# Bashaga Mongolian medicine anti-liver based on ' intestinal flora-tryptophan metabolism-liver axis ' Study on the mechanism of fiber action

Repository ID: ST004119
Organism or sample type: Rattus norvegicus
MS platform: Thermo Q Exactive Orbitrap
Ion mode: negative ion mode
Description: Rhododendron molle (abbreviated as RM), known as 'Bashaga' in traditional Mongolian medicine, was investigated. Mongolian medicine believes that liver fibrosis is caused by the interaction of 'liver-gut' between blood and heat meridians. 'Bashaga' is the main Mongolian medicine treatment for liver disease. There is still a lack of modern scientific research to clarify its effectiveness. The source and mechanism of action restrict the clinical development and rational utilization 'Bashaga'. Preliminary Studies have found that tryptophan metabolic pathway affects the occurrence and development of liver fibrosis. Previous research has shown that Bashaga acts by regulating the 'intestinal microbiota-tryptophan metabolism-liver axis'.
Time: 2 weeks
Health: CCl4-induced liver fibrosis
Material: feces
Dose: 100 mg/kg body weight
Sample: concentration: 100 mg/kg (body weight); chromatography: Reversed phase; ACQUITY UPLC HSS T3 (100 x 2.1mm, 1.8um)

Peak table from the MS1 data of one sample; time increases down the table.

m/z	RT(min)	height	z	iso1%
359.280	6.75	8.5e4	-	-
640.450	6.75	7.2e4	-	-
362.875	6.75	6.5e4	-	-
331.191	6.75	6.3e4	-	-
593.233	6.75	3.7e4	-	-
433.296	6.75	3.7e4	-	-
496.312	6.75	3.3e4	-	-
484.302	6.78	4.4e5	1	24
215.164	6.78	1.9e5	-	-
405.231	6.78	1.5e5	-	-
149.993	6.78	1.2e5	-	-
287.222	6.78	1.0e5	-	-
552.307	6.78	9.7e4	-	-
241.216	6.78	8.4e4	-	-
337.238	6.78	7.5e4	-	-
467.313	6.78	5.9e4	-	-
320.886	6.78	5.6e4	-	-
325.202	6.78	3.6e4	-	-
111.911	6.78	3.5e4	-	-
506.249	6.82	4.1e5	1	20
301.238	6.82	4.0e5	-	-
403.248	6.82	3.7e5	1	36
477.358	6.82	3.2e5	1	30
523.240	6.82	2.8e5	1	24
538.187	6.82	2.7e5	-	-
345.210	6.82	1.8e5	1	12
667.252	6.82	1.4e5	1	47
555.331	6.82	1.2e5	-	-
640.233	6.82	1.0e5	1	54
307.155	6.82	8.4e4	-	-
637.431	6.82	6.9e4	-	-
688.238	6.82	6.7e4	-	-
915.669	6.82	6.5e4	-	-
467.300	6.82	6.3e4	-	-
549.288	6.82	6.1e4	-	-
553.283	6.82	5.4e4	-	-
601.266	6.82	4.2e4	-	-
383.328	6.86	5.3e5	1	23
603.262	6.86	4.4e5	1	36
266.103	6.86	4.3e5	-	-
917.686	6.86	4.1e5	1	60
435.275	6.86	3.3e5	1	31
557.256	6.86	3.2e5	-	-
847.607	6.86	2.6e5	1	72
618.173	6.86	2.6e5	1	30
542.310	6.86	2.4e5	-	-
425.291	6.86	1.9e5	1	32
587.289	6.86	1.6e5	-	-
593.307	6.86	1.5e5	-	-
582.197	6.86	1.4e5	-	-
610.222	6.86	1.3e5	-	-
671.249	6.86	1.1e5	-	-
584.192	6.86	1.1e5	-	-
489.194	6.86	1.0e5	-	-
181.071	6.86	1.0e5	-	-
307.191	6.86	1.0e5	-	-
620.251	6.86	9.9e4	1	59
572.320	6.86	9.2e4	-	-
377.270	6.86	8.2e4	-	-
377.210	6.86	7.4e4	-	-
602.253	6.86	7.4e4	-	-
663.444	6.86	6.9e4	-	-
419.280	6.86	6.4e4	-	-
610.296	6.86	6.4e4	-	-
451.306	6.86	6.2e4	-	-
557.351	6.86	5.5e4	-	-
507.332	6.89	3.0e5	1	38
134.864	6.89	2.3e5	-	-
533.257	6.89	1.2e5	-	-
539.299	6.89	1.2e5	-	-
191.107	6.89	9.8e4	-	-
325.238	6.89	7.7e4	-	-
264.944	6.89	7.5e4	-	-
393.265	6.89	6.6e4	-	-
480.341	6.89	5.4e4	-	-
587.266	6.89	4.6e4	-	-
116.919	6.89	4.2e4	-	-
465.285	6.89	3.7e4	-	-
445.296	6.93	4.2e5	1	22
620.190	6.93	3.8e5	1	35
584.212	6.93	3.5e5	1	38
455.247	6.93	1.9e5	1	32
455.280	6.93	1.5e5	-	-
501.288	6.93	1.4e5	-	-
624.183	6.93	1.2e5	-	-
467.247	6.93	1.1e5	-	-
496.332	6.93	1.1e5	-	-
611.230	6.93	1.0e5	-	-
497.322	6.93	9.0e4	-	-
395.210	6.93	8.6e4	-	-
508.291	6.93	6.8e4	-	-
612.206	6.93	6.2e4	-	-
527.303	6.93	5.8e4	-	-
633.272	6.93	5.4e4	-	-
685.363	6.93	5.3e4	-	-
481.298	6.93	5.2e4	-	-
447.275	6.93	4.2e4	-	-
489.285	6.93	3.7e4	-	-
481.353	6.96	4.8e4	-	-
237.061	6.96	3.0e4	-	-
556.349	7.00	8.7e4	-	-
441.300	7.00	8.4e4	-	-
363.254	7.00	6.8e4	-	-
205.839	7.00	6.2e4	-	-
494.356	7.00	5.3e4	-	-
563.267	7.00	4.7e4	-	-
226.909	7.00	4.1e4	-	-
338.859	7.00	3.9e4	-	-
332.174	7.00	3.8e4	-	-
496.281	7.00	3.7e4	-	-
587.322	7.04	2.6e5	-	-
537.325	7.04	2.6e5	1	29
490.352	7.04	2.2e5	-	-
487.307	7.04	1.5e5	-	-
467.337	7.04	9.4e4	-	-
176.836	7.04	9.2e4	-	-
539.190	7.04	8.5e4	-	-
243.196	7.04	7.7e4	-	-
308.864	7.04	7.6e4	-	-
521.292	7.04	6.0e4	-	-
431.317	7.04	5.8e4	-	-
507.314	7.04	5.5e4	-	-
257.212	7.04	5.3e4	-	-
314.817	7.04	5.1e4	-	-
232.858	7.04	4.7e4	-	-
443.280	7.04	4.7e4	-	-
342.844	7.04	4.5e4	-	-
184.901	7.04	4.4e4	-	-
326.903	7.04	4.4e4	-	-
491.374	7.04	4.3e4	-	-
635.415	7.04	4.3e4	-	-
353.848	7.04	3.4e4	-	-
188.912	7.04	3.2e4	-	-
473.363	7.07	5.1e5	-	-
239.903	7.07	4.8e5	-	-
103.919	7.07	4.6e5	-	-
149.912	7.07	4.2e5	-	-
249.149	7.07	3.5e5	-	-
102.947	7.07	3.4e5	-	-
207.918	7.07	3.4e5	-	-
501.322	7.07	3.3e5	1	26
212.884	7.07	3.0e5	-	-
180.918	7.07	3.0e5	-	-
209.948	7.07	2.6e5	-	-
336.858	7.07	2.6e5	-	-
188.894	7.07	2.3e5	-	-
240.902	7.07	2.3e5	-	-
193.910	7.07	2.2e5	-	-
323.223	7.07	1.9e5	-	-
163.928	7.07	1.9e5	-	-
517.316	7.07	1.7e5	-	-
263.165	7.07	1.7e5	-	-
307.856	7.07	1.7e5	-	-
324.846	7.07	1.5e5	-	-
237.222	7.07	1.4e5	-	-
104.927	7.07	1.2e5	-	-
180.899	7.07	1.2e5	-	-
568.217	7.07	1.2e5	-	-
178.915	7.07	1.1e5	-	-
123.901	7.07	8.0e4	-	-
144.942	7.07	7.9e4	-	-
136.909	7.07	7.3e4	-	-
297.827	7.07	6.8e4	-	-
188.932	7.07	6.5e4	-	-
244.897	7.07	6.3e4	-	-
595.421	7.07	6.0e4	-	-
249.892	7.07	5.5e4	-	-
222.913	7.07	5.5e4	-	-
249.848	7.07	5.4e4	-	-
569.313	7.07	5.2e4	-	-
155.896	7.07	5.1e4	-	-
196.926	7.07	5.0e4	-	-
211.920	7.07	4.9e4	-	-
245.903	7.07	4.9e4	-	-
182.918	7.07	4.7e4	-	-
126.880	7.07	4.6e4	-	-
211.946	7.07	4.4e4	-	-
275.906	7.07	4.3e4	-	-
529.284	7.07	4.2e4	-	-
190.014	7.07	3.9e4	-	-
159.886	7.07	3.5e4	-	-
143.938	7.07	3.3e4	-	-
316.257	7.11	3.5e5	-	-
335.223	7.11	3.4e5	-	-
222.829	7.11	2.8e5	-	-
224.826	7.11	2.8e5	-	-
153.899	7.11	1.6e5	-	-
255.822	7.11	1.5e5	-	-
498.297	7.11	1.3e5	-	-
226.823	7.11	1.0e5	-	-
193.815	7.11	1.0e5	-	-
549.344	7.11	1.0e5	-	-
178.833	7.11	8.8e4	-	-
723.380	7.11	8.6e4	-	-
136.890	7.11	8.5e4	-	-
207.836	7.11	6.7e4	-	-
207.930	7.11	6.5e4	-	-
218.876	7.11	6.5e4	-	-
415.179	7.11	6.2e4	-	-
258.915	7.11	6.0e4	-	-
607.421	7.11	5.4e4	-	-
215.868	7.11	4.1e4	-	-
565.373	7.11	3.7e4	-	-
511.363	7.11	3.1e4	-	-
309.207	7.14	3.6e5	1	20
588.329	7.14	2.4e5	-	-
201.801	7.14	2.0e5	-	-
557.312	7.14	1.9e5	-	-
347.223	7.14	1.6e5	-	-
429.300	7.14	1.5e5	-	-
213.882	7.14	8.1e4	-	-
146.922	7.14	7.9e4	-	-
333.207	7.14	7.8e4	-	-
405.264	7.14	7.0e4	-	-
259.816	7.14	6.5e4	-	-
289.884	7.14	5.5e4	-	-
297.207	7.14	5.4e4	-	-
355.249	7.14	4.9e4	-	-
251.846	7.14	4.6e4	-	-
170.870	7.14	4.0e4	-	-
467.284	7.14	3.2e4	-	-
209.066	7.14	3.2e4	-	-
180.830	7.14	3.1e4	-	-
409.343	7.18	2.6e5	-	-
495.332	7.18	2.2e5	-	-
469.296	7.18	1.1e5	-	-
100.932	7.18	7.1e4	-	-
105.959	7.18	3.9e4	-	-
781.440	7.25	3.9e5	-	-
499.309	7.25	3.9e5	-	-
503.337	7.25	3.6e5	-	-
913.518	7.25	3.1e5	-	-
509.294	7.25	3.0e5	-	-
605.335	7.25	2.7e5	-	-
870.496	7.25	1.7e5	-	-
231.931	7.25	1.7e5	-	-
377.200	7.25	1.3e5	-	-
459.075	7.25	1.3e5	-	-
879.629	7.25	1.2e5	-	-
391.083	7.28	5.6e5	-	-
481.181	7.28	5.0e5	-	-
497.294	7.28	4.7e5	-	-
821.532	7.28	4.7e5	-	-
825.465	7.28	4.5e5	1	53
515.304	7.28	4.3e5	-	-
370.186	7.28	4.0e5	1	28
639.447	7.28	4.0e5	-	-
737.414	7.28	3.8e5	-	-
693.387	7.28	3.7e5	-	-
160.024	7.28	3.3e5	-	-
474.208	7.28	3.2e5	-	-
126.904	7.28	2.6e5	-	-
495.310	7.28	1.8e5	-	-
281.132	7.28	9.0e4	-	-
532.213	7.32	5.1e5	-	-
900.491	7.32	4.6e5	-	-
873.469	7.32	3.9e5	-	-
957.542	7.32	3.4e5	-	-
313.238	7.32	3.4e5	-	-
489.215	7.32	3.3e5	-	-
537.215	7.32	2.8e5	-	-
483.178	7.32	2.6e5	-	-
531.203	7.32	2.3e5	-	-
649.362	7.32	2.3e5	-	-
873.545	7.32	2.1e5	-	-
462.079	7.32	2.0e5	-	-
511.309	7.32	1.2e5	-	-
491.277	7.32	1.0e5	-	-
521.330	7.32	7.6e4	-	-
516.149	7.36	5.3e5	1	51
132.867	7.36	5.2e5	-	-
501.322	7.36	4.8e5	-	-
539.216	7.36	3.7e5	-	-
552.127	7.36	3.6e5	-	-
277.181	7.36	2.7e5	-	-
527.259	7.36	2.6e5	-	-
576.186	7.36	2.4e5	-	-
571.196	7.36	2.2e5	-	-
521.242	7.36	2.1e5	-	-
483.312	7.36	1.9e5	-	-
453.322	7.36	1.8e5	-	-
511.273	7.36	1.6e5	-	-
588.329	7.36	1.5e5	-	-
637.140	7.36	1.4e5	-	-
523.363	7.36	1.3e5	-	-
521.294	7.39	5.2e5	1	32
554.123	7.39	3.5e5	-	-
489.195	7.39	3.1e5	-	-
435.275	7.39	2.8e5	-	-
191.854	7.39	2.8e5	-	-
457.257	7.39	2.6e5	-	-
559.197	7.39	2.6e5	-	-
145.861	7.39	2.3e5	-	-
185.865	7.39	1.5e5	-	-
629.330	7.39	1.3e5	-	-
479.247	7.39	1.3e5	-	-
162.019	7.39	1.3e5	-	-
519.333	7.39	9.6e4	-	-
513.288	7.39	9.4e4	-	-
383.241	7.39	8.0e4	-	-
627.183	7.39	7.7e4	-	-
542.369	7.43	1.3e5	-	-
293.176	7.43	1.0e5	-	-
533.348	7.43	8.7e4	-	-
423.274	7.43	8.7e4	-	-
225.926	7.43	7.9e4	-	-
208.936	7.43	5.8e4	-	-
555.331	7.43	5.3e4	-	-
496.336	7.43	4.4e4	-	-
337.205	7.46	3.3e5	-	-
479.374	7.46	1.8e5	1	30
422.268	7.46	1.1e5	-	-
393.266	7.46	1.1e5	-	-
289.884	7.46	6.9e4	-	-
195.138	7.46	5.8e4	-	-
537.343	7.46	4.4e4	-	-
479.282	7.46	4.3e4	-	-
325.861	7.46	3.8e4	-	-
419.279	7.46	3.8e4	-	-
237.061	7.46	3.4e4	-	-
245.903	7.46	3.3e4	-	-
186.897	7.50	5.1e5	-	-
607.330	7.50	2.4e5	1	34
475.343	7.50	1.2e5	1	34
324.846	7.50	1.1e5	-	-
104.927	7.50	1.1e5	-	-
193.815	7.50	1.1e5	-	-
369.301	7.50	1.0e5	-	-
553.284	7.50	5.0e4	-	-
498.297	7.50	4.7e4	-	-
607.420	7.50	4.7e4	-	-
335.223	7.50	4.5e4	-	-
635.416	7.50	4.0e4	-	-
671.524	7.50	3.6e4	-	-
601.247	7.53	4.9e5	-	-
616.157	7.53	4.3e5	-	-
618.154	7.53	4.0e5	-	-
635.226	7.53	3.6e5	-	-
847.607	7.53	2.4e5	-	-
540.294	7.53	2.1e5	-	-
637.227	7.53	1.9e5	-	-
193.910	7.53	1.7e5	-	-
608.207	7.53	1.6e5	-	-
618.235	7.53	1.6e5	-	-
293.248	7.53	1.2e5	-	-
463.343	7.53	1.2e5	-	-
178.833	7.53	1.2e5	-	-
364.253	7.53	1.1e5	-	-
552.307	7.53	8.5e4	-	-
120.897	7.53	8.4e4	-	-
601.468	7.53	7.8e4	-	-
627.483	7.53	7.8e4	-	-
242.899	7.53	7.5e4	-	-
639.221	7.53	6.8e4	-	-
224.803	7.53	5.7e4	-	-
640.450	7.53	4.9e4	-	-
567.390	7.53	4.7e4	-	-
352.853	7.53	4.7e4	-	-
320.886	7.53	4.7e4	-	-
155.896	7.53	4.7e4	-	-
207.930	7.53	4.1e4	-	-
211.920	7.53	3.6e4	-	-
489.322	7.57	3.2e5	1	33
337.238	7.57	7.2e4	-	-
509.329	7.57	7.2e4	-	-
480.341	7.57	6.6e4	-	-
180.830	7.57	4.1e4	-	-
497.348	7.57	4.0e4	-	-
291.881	7.57	3.4e4	-	-
460.284	7.61	3.5e5	1	35
379.285	7.61	1.6e5	-	-
433.296	7.61	6.8e4	-	-
606.341	7.61	6.0e4	-	-
431.279	7.61	4.7e4	-	-
491.301	7.61	4.2e4	-	-
540.330	7.64	4.7e5	-	-
423.296	7.64	2.1e5	-	-
255.822	7.64	1.9e5	-	-
257.819	7.64	1.7e5	-	-
209.948	7.64	1.6e5	-	-
503.338	7.64	1.2e5	1	35
191.945	7.64	9.7e4	-	-
580.367	7.64	9.4e4	-	-
510.293	7.64	7.1e4	-	-
308.864	7.64	6.6e4	-	-
259.816	7.64	6.2e4	-	-
441.300	7.64	5.4e4	-	-
603.263	7.64	4.6e4	-	-
314.817	7.64	3.8e4	-	-
306.815	7.64	3.4e4	-	-
242.887	7.64	3.0e4	-	-
599.379	7.64	3.0e4	-	-
213.916	7.68	4.3e5	-	-
239.903	7.68	3.0e5	-	-
103.919	7.68	2.8e5	-	-
551.304	7.68	2.2e5	-	-
510.325	7.68	2.1e5	1	44
163.928	7.68	1.8e5	-	-
471.347	7.68	1.4e5	-	-
209.045	7.68	8.8e4	-	-
